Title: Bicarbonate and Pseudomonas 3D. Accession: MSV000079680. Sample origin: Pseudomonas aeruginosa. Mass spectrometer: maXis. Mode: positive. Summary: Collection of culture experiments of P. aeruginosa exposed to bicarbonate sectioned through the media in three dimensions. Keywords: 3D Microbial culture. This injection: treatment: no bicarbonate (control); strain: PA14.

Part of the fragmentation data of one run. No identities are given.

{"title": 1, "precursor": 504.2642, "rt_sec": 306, "x": [504.263,486.248,470.251,460.282,450.236,377.205,359.147,349.074,342.895,341.237,325.024,287.065,261.098,209.127,148.978,135.071,90.087,59.088], "I": [100,11,10,9,21,9,13,10,13,12,13,16,12,12,12,12,11,10]}

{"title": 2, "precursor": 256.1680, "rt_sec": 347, "x": [256.169,198.088,186.088,185.080,184.075,183.072,173.081,172.076,169.077,168.078,167.070,165.151,160.073,159.066,158.203,158.059,91.046,73.091], "I": [20,5,11,23,100,8,7,33,6,15,5,6,5,52,6,6,6,5]}

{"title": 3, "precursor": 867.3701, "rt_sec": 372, "x": [567.171,559.068,547.263,455.165,454.170,453.240,453.166,437.192,403.978,365.028,341.307,324.254,324.194,310.235,279.111,249.079,237.211,192.186], "I": [9,10,11,31,43,9,100,16,11,11,15,10,9,12,11,11,11,9]}

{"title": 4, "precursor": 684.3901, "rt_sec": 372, "x": [438.201,437.193,273.200,272.198,271.190,270.185,270.058], "I": [7,10,5,16,24,100,3]}

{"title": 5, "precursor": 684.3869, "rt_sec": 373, "x": [564.311,437.193,423.130,359.942,319.156,303.189,277.216,273.202,272.249,272.203,271.189,271.078,270.226,270.184,248.145,180.901,147.060,74.952], "I": [4,14,5,5,5,5,4,10,5,59,32,4,8,100,5,5,5,5]}

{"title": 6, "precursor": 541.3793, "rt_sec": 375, "x": [273.202,273.008,272.201,271.186,270.185], "I": [18,3,100,16,71]}

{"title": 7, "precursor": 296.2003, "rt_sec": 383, "x": [296.198,223.102,210.088,198.093,196.077,187.077,186.086,185.085,184.073,183.062,182.089,172.075,160.072,159.066,137.065,137.028,103.051,54.912], "I": [38,16,20,36,14,15,13,16,34,18,18,20,17,100,17,13,14,13]}

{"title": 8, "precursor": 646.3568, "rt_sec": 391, "x": [585.217,461.759,419.132,364.129,359.147,349.185,338.950,338.877,314.270,313.272,311.198,295.183,289.110,283.296,249.142,163.080,162.071,149.022], "I": [13,13,15,13,15,14,13,14,14,100,16,15,18,15,13,16,22,14]}

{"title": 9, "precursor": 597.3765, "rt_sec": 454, "x": [595.367,415.282,375.242,373.196,329.230,322.239,321.237,320.224,319.220,319.180,317.208,317.147,302.140,301.140,293.227,260.163,251.248,140.066], "I": [23,15,16,13,14,14,40,17,100,20,17,14,13,40,15,14,16,13]}

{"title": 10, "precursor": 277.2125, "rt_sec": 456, "x": [275.188,258.167,205.193,202.083,189.078,188.069,177.069,176.066,175.061,152.942,149.021,142.113,135.118,132.039,121.084,121.025,115.058,61.088], "I": [5,6,6,11,4,6,4,6,28,5,100,5,5,5,4,19,4,5]}

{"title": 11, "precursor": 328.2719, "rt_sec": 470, "x": [326.243,321.757,301.157,269.238,192.045,186.088,185.076,184.107,184.071,172.074,159.065,156.077,132.050,128.106,120.049,111.080,100.076,79.052], "I": [31,13,12,11,11,14,24,11,31,27,100,12,12,11,12,15,14,14]}

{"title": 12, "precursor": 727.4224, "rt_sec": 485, "x": [727.427,582.369,581.372,531.283,435.309,411.208,406.941,385.218,375.239,349.235,333.115,325.050,315.103,240.157,171.136,137.129,129.046,120.088], "I": [100,17,34,20,33,19,11,12,11,12,13,10,32,12,10,10,10,15]}

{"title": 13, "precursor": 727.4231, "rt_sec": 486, "x": [727.424,686.176,581.367,531.275,501.190,498.199,436.316,435.313,398.230,360.226,335.264,283.323,261.166,240.271,233.115,184.075,139.150,95.085], "I": [100,8,16,10,9,9,8,18,9,9,9,9,9,9,14,14,9,9]}

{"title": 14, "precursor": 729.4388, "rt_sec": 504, "x": [729.441,625.407,584.384,583.386,532.214,531.286,501.474,438.328,437.320,433.259,373.236,333.167,333.108,315.103,217.186,200.170,184.075,129.055], "I": [100,11,8,16,7,10,5,9,35,6,5,5,6,18,6,8,14,5]}

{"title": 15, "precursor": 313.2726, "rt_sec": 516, "x": [230.119,227.950,216.999,216.109,202.084,188.067,186.054,176.068,175.061,174.057,172.085,148.064,146.059,132.071,110.103,96.086,91.052,79.053], "I": [15,15,17,16,29,22,50,26,100,24,27,16,67,19,17,15,15,16]}

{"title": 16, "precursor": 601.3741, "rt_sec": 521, "x": [585.250,433.194,417.170,415.167,347.252,335.282,331.254,323.187,292.201,267.121,247.113,233.111,209.093,164.113,163.109,143.007,133.083,107.047], "I": [12,17,12,17,17,16,12,42,12,100,15,13,12,12,22,12,12,14]}

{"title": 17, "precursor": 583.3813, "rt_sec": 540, "x": [583.379,476.144,438.331,437.320,393.160,385.225,367.238,349.326,318.943,303.120,301.139,286.170,274.051,267.189,267.083,234.153,205.168,169.036], "I": [100,12,18,21,12,24,25,13,12,12,23,13,15,17,13,12,12,14]}

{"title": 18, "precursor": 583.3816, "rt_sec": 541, "x": [583.379,455.208,441.266,438.327,437.325,421.255,385.211,357.190,307.229,301.135,289.255,283.267,277.209,267.236,239.162,211.136,175.153,149.131], "I": [100,13,12,13,47,16,31,30,12,26,12,15,13,12,37,12,13,12]}

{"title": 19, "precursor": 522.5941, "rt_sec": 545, "x": [522.594,385.244,365.265,365.200,322.250,314.201,314.056,284.294,264.271,264.121,252.274,249.183,241.214,198.997,177.124,112.090,107.090,99.033], "I": [100,11,13,12,10,10,12,12,16,10,12,12,13,12,10,10,11,12]}

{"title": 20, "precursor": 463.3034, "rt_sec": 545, "x": [463.303,461.363,461.316,351.176,308.281,299.291,261.159,242.191,239.057,214.247,211.107,211.084,194.186,177.124,162.903,140.073,135.079,97.112], "I": [100,18,27,35,14,17,15,13,16,13,14,16,15,15,15,14,16,13]}

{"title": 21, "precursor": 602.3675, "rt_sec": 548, "x": [602.369,542.343,475.374,430.235,430.205,345.293,320.245,318.256,293.167,292.154,275.157,274.143,256.129,246.180,246.149,228.141,173.982,103.033], "I": [100,38,10,13,10,10,10,11,13,22,13,13,11,11,13,14,10,11]}

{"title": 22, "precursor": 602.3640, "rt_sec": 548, "x": [602.365,543.358,542.350,335.270,323.217,321.231,301.140,293.153,292.154,275.165,274.147,246.144,237.224,229.149,228.140,148.103,119.088,107.048], "I": [100,19,33,18,26,18,23,15,36,16,26,31,16,16,33,15,15,15]}

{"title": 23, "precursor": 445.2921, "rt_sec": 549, "x": [445.295,443.371,443.324,443.273,333.164,287.187,218.081,202.130,200.928,187.072,186.999,174.996,166.097,159.114,121.103,99.039,95.083,90.053], "I": [100,13,23,13,19,16,14,15,13,13,14,14,16,13,12,14,21,12]}

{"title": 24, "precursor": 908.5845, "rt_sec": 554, "x": [586.487,577.489,576.505,575.506,551.344,549.357,486.225,479.211,417.108,395.303,339.291,338.156,286.990,261.220,249.138,163.079,162.075,109.096], "I": [13,27,65,100,13,13,13,18,12,14,18,12,13,13,13,14,28,13]}

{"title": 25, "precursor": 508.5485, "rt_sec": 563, "x": [508.549,471.394,462.303,427.331,394.447,381.208,310.360,284.974,284.290,282.321,270.104,258.282,256.270,256.260,209.081,177.161,111.983,109.096], "I": [100,11,9,9,8,10,9,10,10,11,9,8,9,10,11,9,9,11]}

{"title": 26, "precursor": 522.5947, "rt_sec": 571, "x": [522.597,520.594,520.397,503.433,475.341,405.217,382.244,296.329,270.315,264.264,242.181,228.965,165.069,133.076,131.079,125.064,124.092,109.100], "I": [100,6,6,6,6,7,7,7,14,9,6,7,6,6,7,8,7,7]}

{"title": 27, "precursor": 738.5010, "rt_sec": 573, "x": [738.507,736.627,735.578,734.568,540.170,477.354,473.161,441.223,417.363,417.328,413.299,361.293,272.125,253.060,185.076,184.072,164.009,125.086], "I": [16,11,11,11,12,12,11,11,11,13,14,11,12,28,27,100,27,11]}

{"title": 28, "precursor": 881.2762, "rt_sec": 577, "x": [605.536,603.524,550.346,475.100,474.104,473.969,473.208,473.103,472.107,471.106,441.963,361.161,315.075,284.266,207.990,149.945,118.051,116.047], "I": [5,6,4,11,29,4,4,84,36,100,5,4,4,4,5,5,5,4]}

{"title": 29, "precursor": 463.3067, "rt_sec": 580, "x": [463.303,461.368,461.288,386.153,385.372,373.228,331.218,323.272,201.173,165.135,162.067,159.119,145.095,137.100,136.081,135.044,125.067,121.097], "I": [100,26,20,22,21,20,22,23,19,18,29,25,21,21,23,19,22,22]}

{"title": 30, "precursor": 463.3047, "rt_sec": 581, "x": [463.302,461.356,453.845,420.164,351.178,302.298,293.205,275.244,273.138,251.208,209.125,185.007,182.127,175.065,147.114,124.087,99.116,80.943], "I": [100,17,15,11,32,11,11,12,13,11,11,11,11,11,13,11,11,12]}

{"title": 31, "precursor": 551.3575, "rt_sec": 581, "x": [551.360,549.339,529.156,489.334,439.229,365.295,327.097,261.169,251.088,227.261,225.109,225.078,185.082,167.070,137.141,124.119,109.099,97.067], "I": [100,41,15,16,18,16,16,18,15,16,19,27,27,22,19,19,16,20]}

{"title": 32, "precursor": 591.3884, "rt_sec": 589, "x": [591.389,589.439,589.394,547.523,532.346,493.329,479.250,419.356,369.229,367.120,361.195,305.252,228.115,225.016,203.179,177.090,152.964,121.099], "I": [100,11,14,10,11,10,20,10,11,10,12,10,11,10,11,12,10,10]}

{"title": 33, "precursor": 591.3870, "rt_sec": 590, "x": [591.387,589.469,589.406,481.416,480.262,479.366,479.262,461.240,451.285,367.130,349.178,329.152,328.182,317.163,264.266,236.113,197.072,163.093], "I": [100,6,7,5,11,6,22,5,5,10,5,5,5,5,5,5,5,5]}

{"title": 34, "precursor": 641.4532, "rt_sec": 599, "x": [641.445,478.325,477.373,477.323,413.261,396.296,391.309,365.287,361.305,322.172,317.183,291.233,288.199,215.140,214.150,153.067,113.098,101.067], "I": [59,25,14,100,16,19,25,14,16,17,22,15,20,16,15,15,16,15]}

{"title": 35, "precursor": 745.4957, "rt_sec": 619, "x": [745.498,685.467,607.563,606.551,605.547,603.519,437.295,309.132,273.110,265.254,207.105,207.031,190.077,185.074,184.071,155.009,101.066,97.098], "I": [54,20,17,41,76,16,15,18,16,21,15,15,16,21,100,15,16,15]}

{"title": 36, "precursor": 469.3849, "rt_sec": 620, "x": [469.383,467.532,467.276,466.536,450.501,426.197,410.670,240.268,191.184,173.114,172.114,169.160,159.099,130.095,119.892,116.051,112.113,101.063], "I": [100,15,5,15,5,4,5,4,5,4,10,5,5,5,4,4,4,5]}

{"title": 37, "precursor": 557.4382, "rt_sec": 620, "x": [557.436,554.438,432.284,398.348,391.298,387.223,357.149,327.210,319.227,283.265,279.164,263.151,252.981,246.157,193.121,177.164,137.133,95.081], "I": [100,11,11,16,13,12,10,11,11,12,17,10,12,13,11,11,10,22]}

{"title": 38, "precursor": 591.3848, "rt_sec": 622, "x": [591.386,589.447,589.410,543.447,531.357,481.279,479.262,476.313,419.250,350.237,335.227,309.283,264.265,229.062,213.076,195.063,191.896,153.084], "I": [100,22,25,13,13,19,33,13,15,14,19,12,33,20,15,16,13,12]}

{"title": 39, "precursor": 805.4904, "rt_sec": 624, "x": [788.466,731.416,676.357,620.286,619.293,564.219,563.223,528.304,527.303,472.244,471.235,417.171,416.173,415.235,415.177,205.123,184.079,149.054], "I": [27,29,21,13,23,13,16,18,100,19,54,18,22,13,81,16,13,16]}

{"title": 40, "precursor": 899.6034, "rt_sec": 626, "x": [899.607,880.080,840.570,682.584,612.979,563.490,459.380,435.159,418.320,390.160,339.072,323.122,299.288,255.235,232.094,220.177,219.174,206.129], "I": [100,8,8,7,7,7,6,6,7,6,9,6,7,6,6,11,48,7]}

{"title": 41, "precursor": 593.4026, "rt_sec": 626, "x": [593.404,591.390,533.388,481.269,479.271,453.414,421.258,398.735,375.283,265.275,264.267,254.248,252.271,213.076,193.053,170.130,149.131,92.865], "I": [93,40,33,31,38,12,23,13,13,15,21,16,15,100,18,14,13,12]}

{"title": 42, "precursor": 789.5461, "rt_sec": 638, "x": [789.542,787.529,786.596,617.521,606.550,506.358,341.302,318.190,310.314,185.073,184.072,181.047,172.154,164.013,149.070,133.096,124.996,124.085], "I": [68,17,15,9,11,9,9,9,10,22,100,9,10,9,9,10,9,9]}

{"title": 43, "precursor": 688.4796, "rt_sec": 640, "x": [688.476,686.469,631.411,628.470,579.311,574.336,550.492,549.485,315.149,308.144,269.103,251.092,235.787,233.079,227.141,187.075,175.085,132.106], "I": [100,18,29,11,14,16,22,14,12,28,12,40,11,14,11,15,11,11]}

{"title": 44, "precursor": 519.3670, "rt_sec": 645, "x": [519.364,517.421,484.794,480.512,407.240,363.250,335.140,270.307,270.276,270.228,232.135,227.182,201.165,158.076,151.114,149.134,109.101,95.087], "I": [100,10,9,26,52,9,9,11,16,9,9,9,8,9,9,10,9,12]}

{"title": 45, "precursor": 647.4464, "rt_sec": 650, "x": [647.449,645.530,645.471,535.345,535.311,480.499,284.300,278.203,268.117,265.278,264.269,262.255,247.250,212.087,207.079,137.130,101.071,95.082], "I": [100,14,12,10,26,10,10,10,9,9,18,9,10,9,11,9,13,10]}

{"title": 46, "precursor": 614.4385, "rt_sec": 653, "x": [614.437,597.013,571.462,558.371,503.320,502.373,502.313,391.186,390.186,342.306,341.160,296.155,269.232,260.165,249.135,220.149,203.176,124.083], "I": [100,5,8,8,8,6,33,5,8,6,6,5,6,7,7,6,6,5]}

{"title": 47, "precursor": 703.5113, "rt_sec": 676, "x": [703.509,701.525,701.502,434.275,405.386,354.341,327.146,289.070,288.188,278.004,264.273,261.162,247.200,235.134,185.079,150.913,148.976,99.092], "I": [100,16,16,14,12,12,12,12,11,13,18,12,12,14,12,12,12,13]}

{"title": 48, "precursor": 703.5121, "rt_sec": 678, "x": [703.507,701.508,643.530,603.427,591.396,564.509,548.389,507.487,466.297,361.202,307.182,273.101,253.069,249.907,239.248,213.122,212.125,184.074], "I": [100,18,12,10,13,13,12,10,10,10,10,9,10,10,10,9,10,21]}

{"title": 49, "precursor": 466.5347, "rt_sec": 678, "x": [466.531,447.329,414.210,403.355,369.370,361.270,327.236,319.344,301.164,283.262,226.282,191.137,165.087,133.092,124.086,111.117,109.098,100.104], "I": [100,11,10,9,8,8,8,8,9,7,8,8,9,9,15,8,9,8]}

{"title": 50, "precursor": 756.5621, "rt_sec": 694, "x": [756.552,703.519,617.507,573.483,505.109,429.068,301.141,299.064,298.133,297.097,281.060,279.088,249.148,239.100,235.089,184.072,166.034,163.078], "I": [12,13,19,12,12,19,13,17,12,18,12,27,13,15,12,100,13,14]}

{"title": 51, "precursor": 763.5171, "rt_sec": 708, "x": [760.610,760.470,753.475,740.193,719.545,710.992,418.082,404.317,390.249,387.157,344.225,324.286,281.111,185.084,184.072,167.080,102.121,101.068], "I": [13,12,14,11,13,14,11,12,11,12,11,12,15,12,100,11,14,37]}

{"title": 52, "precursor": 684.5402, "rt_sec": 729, "x": [680.520,665.462,664.464,608.390,552.335,518.427,495.267,426.185,317.213,264.122,235.054,226.111,226.078,225.076,219.031,207.067,138.138,130.157], "I": [11,11,16,16,14,12,12,11,12,13,11,11,11,100,12,22,14,11]}

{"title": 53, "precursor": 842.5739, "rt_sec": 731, "x": [842.578,785.610,783.581,782.557,762.631,670.435,646.544,618.491,572.476,419.213,415.311,405.321,347.176,346.170,300.152,297.102,182.189,130.091], "I": [100,12,16,15,12,12,14,13,16,13,13,12,14,24,18,17,14,12]}

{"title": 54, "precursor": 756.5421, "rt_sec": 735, "x": [756.540,740.921,730.606,697.511,696.525,618.517,617.514,585.468,457.366,419.365,321.152,320.150,299.066,184.074,173.063,146.983,124.088,116.082], "I": [100,10,10,9,9,12,12,9,9,10,16,16,9,16,10,11,11,9]}

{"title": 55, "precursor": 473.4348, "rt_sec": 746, "x": [473.429,471.422,471.101,426.403,331.279,303.296,286.029,179.159,179.138,172.115,156.105,149.090,128.142,125.095,116.054,111.111,107.968,101.069], "I": [16,15,14,14,14,15,13,14,14,100,16,15,13,17,18,13,16,14]}

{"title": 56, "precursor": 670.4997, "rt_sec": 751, "x": [670.501,668.430,668.417,667.603,629.582,621.543,559.379,558.379,457.041,447.256,446.260,431.312,430.970,337.222,260.163,205.047,163.088,125.086], "I": [100,17,12,13,15,12,12,23,14,15,18,13,11,20,14,15,15,14]}

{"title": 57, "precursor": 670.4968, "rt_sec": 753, "x": [670.496,668.592,668.393,667.392,558.374,534.093,396.322,345.283,337.216,306.947,301.145,260.165,239.086,229.136,224.017,177.113,165.119,109.100], "I": [100,24,16,16,42,16,16,17,17,16,17,20,20,16,17,19,20,21]}

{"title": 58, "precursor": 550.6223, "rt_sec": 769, "x": [550.625,547.584,509.557,508.547,503.487,492.562,435.365,374.038,335.347,299.362,288.201,264.269,259.088,257.264,205.196,191.107,101.065,95.081], "I": [100,18,34,44,15,15,14,16,15,13,14,15,17,14,19,14,13,15]}

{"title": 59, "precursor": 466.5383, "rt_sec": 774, "x": [466.538,464.413,321.741,315.238,254.259,242.279,236.127,236.032,214.259,212.247,209.122,171.134,157.103,151.146,143.084,127.040,116.052,109.107], "I": [100,8,12,8,8,21,14,13,11,10,11,8,7,9,8,10,10,9]}

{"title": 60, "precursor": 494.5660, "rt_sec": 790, "x": [494.570,492.276,461.268,449.455,429.170,428.376,295.137,273.791,270.319,269.066,255.279,224.015,220.997,204.082,179.125,163.159,130.155,99.041], "I": [100,9,10,8,8,9,8,8,9,8,8,8,9,9,10,12,9,12]}

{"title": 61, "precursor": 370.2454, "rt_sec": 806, "x": [350.735,317.864,309.087,307.269,295.344,286.873,280.901,272.135,255.132,233.879,230.134,200.868,172.893,148.087,124.085,113.958,103.031,83.054], "I": [14,20,16,15,14,13,13,13,15,13,20,13,14,16,100,13,14,14]}

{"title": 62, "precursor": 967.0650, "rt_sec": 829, "x": [936.667,924.011,923.017,922.110,922.006,809.067,800.951,790.382,789.650,774.447,749.155,709.234,574.081,427.841,287.160,202.862,150.933,148.937], "I": [18,9,24,11,100,12,9,13,9,15,14,10,9,12,9,10,9,10]}
